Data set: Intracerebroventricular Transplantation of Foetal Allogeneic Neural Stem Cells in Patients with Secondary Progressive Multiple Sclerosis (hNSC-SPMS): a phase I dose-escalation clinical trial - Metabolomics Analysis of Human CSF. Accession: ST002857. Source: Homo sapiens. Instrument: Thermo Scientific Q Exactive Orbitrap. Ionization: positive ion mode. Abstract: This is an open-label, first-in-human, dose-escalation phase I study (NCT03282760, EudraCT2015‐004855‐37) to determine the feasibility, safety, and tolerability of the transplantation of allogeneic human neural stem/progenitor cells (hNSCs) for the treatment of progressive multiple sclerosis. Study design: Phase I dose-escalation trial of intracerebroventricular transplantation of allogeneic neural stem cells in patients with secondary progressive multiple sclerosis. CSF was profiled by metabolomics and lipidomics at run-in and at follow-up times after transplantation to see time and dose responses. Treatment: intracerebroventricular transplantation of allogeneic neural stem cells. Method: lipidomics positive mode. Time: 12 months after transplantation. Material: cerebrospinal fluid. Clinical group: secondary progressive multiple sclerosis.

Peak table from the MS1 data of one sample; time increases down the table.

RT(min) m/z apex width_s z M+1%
1.21 302.0569 5.4e5 6 - -
1.21 213.0607 5.3e5 6 - -
1.21 249.0573 5.2e5 7 - -
1.21 229.0188 4.7e5 7 - -
1.21 393.1052 4.6e5 4 - -
1.21 250.0555 4.4e5 7 - -
1.21 471.1018 4.3e5 5 1 44
1.21 251.0368 4.3e5 7 - -
1.21 329.1263 4.2e5 12 1 20
1.21 265.0890 4.0e5 7 - -
1.21 343.0890 4.0e5 6 - -
1.21 433.0753 3.8e5 5 - -
1.21 171.0138 3.7e5 5 - -
1.21 286.0991 3.7e5 9 - -
1.21 174.0401 3.6e5 5 - -
1.21 375.0937 3.6e5 6 - -
1.21 415.0869 3.4e5 6 - -
1.21 266.0868 3.3e5 7 - -
1.21 168.0549 3.3e5 5 - -
1.21 268.9780 3.3e5 6 - -
1.21 179.8773 3.3e5 6 - -
1.25 408.1172 1.3e6 5 1 32
1.25 355.2839 1.3e6 10 1 24
1.25 391.0904 1.0e6 5 1 26
1.25 395.2764 7.0e5 7 1 19
1.25 520.3394 6.3e5 6 1 24
1.25 433.1376 4.6e5 5 - -
1.25 359.0281 3.9e5 6 1 24
1.40 496.3395 1.3e6 5 1 26
1.46 522.3551 4.6e5 6 - -
1.48 325.2347 6.5e5 6 - -
1.48 285.2422 3.4e5 6 - -
1.52 336.3257 3.8e5 6 1 18
1.54 508.1881 4.9e6 7 1 38
1.54 507.0951 5.4e5 7 1 29
1.56 371.1009 1.1e8 8 1 33
1.56 297.0822 1.1e8 7 1 21
1.56 463.1300 9.7e7 5 1 43
1.56 223.0634 9.5e7 7 1 2
1.56 445.1195 5.4e7 5 1 40
1.56 299.0615 4.9e7 7 - -
1.56 281.0506 2.7e7 7 - -
1.56 480.1567 2.5e7 5 1 41
1.56 341.1084 2.4e7 10 1 21
1.56 355.0695 2.3e7 8 1 26
1.56 485.1121 2.2e7 6 1 41
1.56 225.0427 1.8e7 7 - -
1.56 209.1023 1.7e7 8 1 6
1.56 224.0624 1.2e7 7 1 9
1.56 322.0774 1.0e7 7 - -
1.56 300.0608 9.1e6 7 - -
1.56 283.1209 8.4e6 11 - -
1.56 149.0448 7.4e6 7 1 4
1.56 167.0553 7.1e6 7 1 5
1.56 301.0581 6.6e6 7 - -
1.56 429.0883 6.3e6 5 1 38
1.56 227.0219 6.1e6 7 - -
1.56 211.0815 6.1e6 8 1 6
1.56 191.0916 5.6e6 7 1 6
1.56 190.0713 5.5e6 6 1 5
1.56 501.0860 5.4e6 6 1 41
1.56 248.0587 5.4e6 7 - -
1.56 282.0497 4.5e6 7 1 9
1.56 250.0379 3.4e6 7 - -
1.56 251.1491 3.4e6 10 1 7
1.56 283.0474 3.4e6 7 - -
1.56 264.0900 3.2e6 10 1 4
1.56 151.0240 3.2e6 7 1 3
1.56 229.0013 3.0e6 7 - -
1.56 521.1833 2.9e6 7 1 40
1.56 207.0314 2.9e6 7 1 4
1.56 241.0739 2.9e6 5 - -
1.56 226.0418 2.8e6 7 1 8
1.56 169.0346 2.5e6 7 - -
1.56 192.0505 2.5e6 7 - -
1.56 338.1086 2.3e6 7 1 22
1.56 283.0303 2.3e6 7 - -
1.56 467.1240 2.1e6 5 1 25
1.56 323.0767 2.0e6 7 - -
1.56 227.0395 2.0e6 7 - -
1.56 252.0172 1.8e6 7 - -
1.56 269.0689 1.7e6 8 - -
1.56 210.1017 1.5e6 8 1 10
1.56 324.0739 1.5e6 6 1 22
1.56 193.0710 1.2e6 7 1 9
1.56 449.1136 1.1e6 5 1 31
1.56 375.0945 1.1e6 8 1 23
1.56 284.1207 1.0e6 11 - -
1.56 357.1396 1.0e6 8 1 25
1.56 494.1723 1.0e6 11 1 50
1.56 285.1173 8.5e5 11 - -
1.56 228.0210 8.3e5 7 - -
1.56 227.1126 8.0e5 7 - -
1.56 302.0568 7.8e5 7 - -
1.56 462.1463 7.6e5 5 - -
1.56 168.0549 7.4e5 7 - -
1.56 249.0573 6.8e5 7 - -
1.56 213.0608 6.6e5 7 - -
1.56 192.0911 6.5e5 6 - -
1.56 150.0443 6.3e5 7 - -
1.56 266.0692 6.3e5 8 - -
1.56 229.0189 6.1e5 6 - -
1.56 417.1234 5.9e5 11 - -
1.56 266.9977 5.7e5 7 1 17
1.56 268.9780 5.6e5 7 - -
1.56 179.8771 5.5e5 7 - -
1.56 285.0095 5.1e5 7 - -
1.56 230.0005 4.9e5 6 - -
1.56 267.0343 4.9e5 6 - -
1.56 284.0290 4.9e5 7 - -
1.56 174.0401 4.8e5 7 - -
1.56 251.0369 4.5e5 7 - -
1.56 250.0555 4.5e5 7 - -
1.56 489.1068 4.3e5 5 - -
1.56 147.0657 4.2e5 6 - -
1.56 208.0314 3.9e5 6 - -
1.56 242.0728 3.8e5 5 - -
1.56 152.0236 3.5e5 6 - -
1.56 194.0298 3.5e5 7 - -
1.56 545.1204 3.3e5 5 - -
1.56 252.0348 3.3e5 7 - -
1.58 389.1113 4.1e7 7 1 32
1.58 285.1002 3.5e6 11 - -
1.58 287.0795 2.2e6 10 - -
1.58 406.1379 2.0e6 7 1 34
1.58 267.0897 1.5e6 11 - -
1.58 289.0587 1.1e6 8 - -
1.58 359.1190 1.1e6 11 1 25
1.58 253.1284 9.9e5 15 - -
1.58 271.0481 8.5e5 8 - -
1.58 343.0893 5.6e5 11 - -
1.58 352.3206 5.5e5 7 1 23
1.58 471.1019 4.7e5 6 1 46
1.58 212.0808 4.6e5 10 1 14
1.58 265.0892 4.5e5 10 - -
1.58 171.0138 4.5e5 7 - -
1.58 286.0993 4.4e5 11 - -
1.58 393.1051 4.2e5 7 - -
1.58 287.0966 3.8e5 8 - -
1.60 280.2633 6.0e5 7 1 24
1.60 373.0798 5.2e5 12 1 23
1.62 408.1172 1.8e6 6 1 32
1.62 391.0905 1.3e6 6 1 24
1.62 237.0791 1.3e6 5 - -
1.62 520.3395 8.5e5 7 1 28
1.62 433.1377 6.8e5 6 1 34
1.62 395.2764 6.3e5 6 1 24
1.62 359.0283 5.8e5 11 1 24
1.62 420.1535 5.8e5 7 1 33
1.62 425.1090 5.3e5 5 1 36
1.62 357.2997 3.5e5 15 1 20
1.64 355.2840 1.7e6 13 1 20
1.64 403.1271 1.3e6 5 1 33
1.64 589.3271 3.7e5 5 - -
1.64 373.2944 3.5e5 9 - -
1.70 524.3710 3.8e5 5 - -
1.73 558.1340 1.2e6 4 - -
1.73 630.1727 5.1e5 5 1 56
1.73 671.1985 4.1e5 5 1 63
1.77 496.3394 2.0e6 6 1 28
1.77 354.3363 5.2e5 6 - -
1.79 353.2664 7.3e5 5 - -
1.81 282.2789 2.2e6 6 1 18
1.81 655.3347 5.5e5 4 - -
1.81 313.2732 4.8e5 7 1 23
1.81 638.3079 4.1e5 4 - -
1.83 371.1009 2.6e8 10 1 36
1.83 554.1754 1.9e8 5 1 51
1.83 537.1490 4.2e7 5 1 47
1.83 355.0695 4.0e7 11 1 27
1.83 519.1385 1.8e7 5 1 45
1.83 595.2017 1.4e7 6 1 48
1.83 559.1309 1.3e7 6 1 48
1.83 315.0927 4.1e6 6 - -
1.83 582.2065 4.0e6 6 1 48
1.83 575.1046 3.7e6 6 1 53
1.83 375.0939 2.9e6 10 1 16
1.83 416.1275 2.2e6 12 - -
1.83 503.1070 1.8e6 5 1 49
1.83 224.0669 1.6e6 5 - -
1.83 417.1229 1.0e6 13 - -
1.83 316.0922 9.2e5 5 - -
1.83 568.1913 9.1e5 6 1 51
1.83 266.9976 8.1e5 12 - -
1.83 147.0657 7.2e5 13 - -
1.83 522.3554 6.7e5 6 1 28
1.83 317.0890 6.1e5 5 - -
1.83 341.0534 4.7e5 8 1 21
1.83 359.0626 4.5e5 10 - -
1.83 585.2035 4.2e5 7 - -
1.83 581.1143 4.2e5 5 - -
1.85 618.1008 9.6e5 6 1 58
1.89 336.3259 5.4e5 8 - -
1.89 242.0727 4.2e5 12 - -
1.91 463.1301 1.1e8 10 1 43
1.91 297.0822 9.7e7 7 - -
1.91 223.0634 8.4e7 10 - -
1.91 445.1196 7.7e7 7 1 41
1.91 299.0615 3.9e7 7 - -
1.91 281.0506 2.2e7 7 - -
1.91 341.1084 2.1e7 8 1 21
1.91 298.0820 2.0e7 7 - -
1.91 485.1122 1.8e7 10 1 39
1.91 209.1023 1.6e7 7 1 6
1.91 225.0427 1.5e7 10 1 2
1.91 299.0786 1.3e7 7 1 13
1.91 224.0627 1.0e7 12 1 8
1.91 429.0884 9.5e6 10 1 32
1.91 225.0602 8.8e6 10 1 3
1.91 283.1209 8.5e6 12 - -
1.91 322.0774 7.8e6 7 - -
1.91 300.0606 7.3e6 7 1 4
1.91 167.0553 6.3e6 6 1 4
1.91 149.0448 6.1e6 7 1 4
1.91 191.0916 5.3e6 6 1 7
1.91 301.0581 4.9e6 8 - -
1.91 227.0219 4.8e6 7 1 2
1.91 211.0815 4.2e6 7 1 6
1.91 190.0713 4.0e6 6 1 7
1.91 248.0587 3.8e6 10 - -
1.91 501.0860 3.7e6 10 1 41
1.91 282.0504 3.7e6 7 1 8
1.91 251.1491 3.5e6 8 1 6
1.91 508.1886 3.3e6 8 1 40
1.91 241.0740 3.3e6 11 - -
1.91 283.0473 2.9e6 8 1 10
1.91 285.1002 2.9e6 11 - -
1.91 207.0322 2.8e6 10 1 4
1.91 264.0900 2.6e6 12 - -
1.91 521.1832 2.6e6 8 1 40
1.91 250.0379 2.5e6 10 - -
1.91 467.1239 2.5e6 7 1 24
1.91 229.0013 2.1e6 11 - -
1.91 226.0418 2.0e6 7 1 9
1.91 287.0795 1.9e6 10 - -
1.91 151.0240 1.9e6 7 - -
1.91 338.1087 1.9e6 8 1 21
1.91 283.0303 1.8e6 8 - -
1.91 169.0346 1.8e6 6 - -
1.91 323.0767 1.6e6 7 - -
1.91 449.1139 1.4e6 7 1 22
1.91 192.0505 1.4e6 6 - -
1.91 210.1017 1.4e6 8 1 10
1.91 269.0689 1.3e6 11 - -
1.91 267.0896 1.3e6 8 - -
1.91 357.1398 1.2e6 8 1 20
1.91 284.1204 1.1e6 11 1 12
1.91 252.0172 1.1e6 10 - -
1.91 193.0710 1.1e6 5 - -
1.91 324.0740 1.1e6 7 1 24
1.91 289.0587 9.7e5 12 - -
1.91 359.1192 9.2e5 8 1 22
1.91 253.1284 9.0e5 8 - -
1.91 462.1465 8.9e5 8 - -
1.91 285.1173 8.6e5 11 - -
1.91 227.1126 7.1e5 8 - -
1.91 228.0211 6.6e5 7 - -
1.91 271.0481 6.0e5 12 - -
1.91 168.0548 5.9e5 7 - -
1.91 268.9781 5.6e5 12 - -
1.91 150.0443 5.5e5 7 - -
1.91 192.0911 5.1e5 6 - -
1.91 179.8770 4.9e5 7 - -
1.91 343.0893 4.7e5 10 - -
1.91 265.0889 4.5e5 8 - -
1.91 213.0607 4.5e5 5 - -
1.91 266.0692 4.4e5 12 - -
1.91 249.0575 4.4e5 7 - -
1.91 285.0094 4.2e5 12 - -
1.91 208.0315 4.1e5 8 - -
1.91 174.0401 3.9e5 6 - -
1.91 267.0343 3.8e5 7 - -
1.91 250.0555 3.6e5 7 - -
1.91 286.0993 3.5e5 12 - -
1.91 212.0806 3.5e5 7 - -
1.93 494.1724 6.9e6 5 1 42
1.93 477.1460 2.5e6 5 1 38
1.93 237.0790 1.7e6 10 - -
1.93 540.1235 8.0e5 6 1 42
1.93 499.1276 4.8e5 4 1 42
1.93 489.1069 3.6e5 10 - -
1.93 505.0854 3.5e5 13 - -
1.93 524.0972 3.5e5 7 - -
1.95 352.3205 7.2e5 9 1 23
1.95 704.1887 3.9e5 6 1 66
1.97 480.1568 3.9e7 10 1 42
1.97 484.1511 8.1e5 10 - -
1.97 341.0168 5.3e5 10 1 26
1.99 505.1771 6.1e6 5 1 40
1.99 415.0363 2.8e6 5 1 34
1.99 403.1270 1.5e6 6 1 29
1.99 507.0950 9.8e5 5 1 45
1.99 431.0678 9.6e5 11 1 39
1.99 489.1456 9.2e5 11 1 32
1.99 280.2632 9.2e5 9 1 23
1.99 359.0284 8.9e5 6 - -
1.99 545.1205 6.6e5 6 - -
1.99 433.1377 5.8e5 6 1 25
1.99 547.2244 5.6e5 5 - -
1.99 475.0939 5.2e5 5 - -
1.99 524.1871 4.4e5 6 - -
1.99 546.1215 4.0e5 6 - -
1.99 449.0794 3.8e5 12 1 32
1.99 391.0903 3.7e5 5 - -
1.99 420.1532 3.5e5 6 - -
1.99 605.1780 3.4e5 5 - -
2.01 690.1401 1.1e6 6 1 63
2.01 589.3271 4.4e5 5 1 28
2.01 425.1092 3.9e5 6 - -
2.05 628.1940 1.3e8 6 1 60
2.05 669.2203 1.4e7 6 1 61
2.05 611.1676 5.5e6 6 1 48
2.05 633.1493 5.2e6 5 1 56
2.05 593.1572 3.5e6 4 1 53
2.05 649.1231 1.8e6 5 1 54
2.05 656.2252 1.6e6 5 1 61
2.05 642.2089 5.0e5 6 1 44
2.05 577.1259 4.2e5 5 1 57
2.07 558.1354 1.5e6 6 - -
2.07 524.3710 6.3e5 6 1 22
2.07 310.3103 5.0e5 5 - -
2.13 654.3308 1.6e6 5 1 40
2.13 637.3043 1.5e6 5 1 37
2.13 614.1430 1.0e6 9 1 47
2.13 149.0230 7.3e5 6 - -
2.13 695.3573 5.1e5 5 1 31
2.13 336.3260 4.9e5 7 1 25
2.16 568.1911 9.3e6 6 1 49
2.16 523.1335 8.5e5 7 1 18
2.16 354.3358 4.8e5 9 1 24
2.16 581.1143 4.4e5 10 1 35
2.16 572.1846 3.6e5 5 - -
2.16 609.2176 3.3e5 5 - -
2.18 371.1009 2.5e8 7 1 36
2.18 554.1756 2.0e8 7 1 51
2.18 537.1492 4.4e7 7 1 51
2.18 519.1386 2.1e7 7 1 46
2.18 595.2019 1.4e7 11 1 53
2.18 559.1311 1.2e7 11 1 46
2.18 415.1270 6.5e6 14 - -
2.18 315.0927 4.2e6 7 - -
2.18 582.2067 3.6e6 12 1 53
2.18 575.1047 3.4e6 10 1 47
2.18 375.0931 2.6e6 10 1 18
2.18 503.1072 2.3e6 7 1 45
2.18 224.0669 1.0e6 14 - -
2.18 316.0922 8.4e5 10 - -
2.18 317.0891 5.9e5 7 - -
2.18 536.1657 3.7e5 7 - -
2.18 359.0622 3.3e5 7 - -
2.20 630.1728 5.3e6 5 1 52
2.20 282.2790 3.6e6 7 1 20
2.20 618.1011 1.1e6 6 1 49
2.20 353.2663 1.1e6 7 1 20
2.20 635.1275 9.6e5 6 1 66
2.20 313.2732 5.9e5 11 1 21
2.20 583.1545 5.5e5 7 1 52
2.20 331.2836 3.9e5 6 - -
2.20 579.1027 3.8e5 7 1 49
2.22 523.0972 1.3e6 11 1 46
2.24 702.2127 2.2e7 6 1 66
2.24 743.2391 5.7e6 5 1 62
2.24 707.1674 9.5e5 5 1 57
2.24 667.1760 4.5e5 5 1 61
2.26 723.1426 3.8e5 5 - -
2.28 494.1725 9.2e6 6 1 42
2.28 477.1461 4.0e6 5 1 37
2.28 237.0790 2.1e6 6 - -
2.28 499.1279 8.3e5 5 1 42
2.28 449.1153 5.2e5 11 1 26
2.28 535.1995 4.8e5 5 1 38
2.30 338.3414 2.8e6 6 1 24
2.30 540.1238 1.2e6 7 1 42
2.34 463.1301 3.5e7 7 1 41
2.34 480.1568 3.5e7 7 1 44
2.34 505.1771 9.6e6 7 1 43
2.34 429.0884 6.4e6 10 1 35
2.34 485.1121 5.8e6 6 1 39
2.34 415.0362 3.1e6 7 1 31
2.34 523.1878 2.0e6 6 1 44
2.34 690.1396 1.7e6 11 1 60
2.34 489.1459 1.1e6 10 1 45
2.34 501.0859 1.0e6 6 1 43
2.34 547.2241 1.0e6 7 1 43
2.34 359.0281 9.9e5 7 1 24
2.34 507.0948 9.6e5 6 1 37
2.34 484.1513 7.8e5 6 - -
2.34 475.0941 7.8e5 6 1 34
2.34 447.0994 7.4e5 10 1 42
2.34 545.1202 7.3e5 6 1 51
2.34 433.1377 6.8e5 7 1 32
2.34 486.1458 6.4e5 7 1 39
2.34 467.1242 6.0e5 9 1 25
2.34 487.1666 4.9e5 6 1 37
2.34 341.0165 4.7e5 11 - -
2.34 391.0903 4.4e5 6 1 22
2.34 605.1777 4.0e5 6 - -
2.34 401.0752 3.8e5 7 1 26
2.36 642.2092 1.9e6 6 1 64
2.38 628.1941 1.5e8 6 1 59
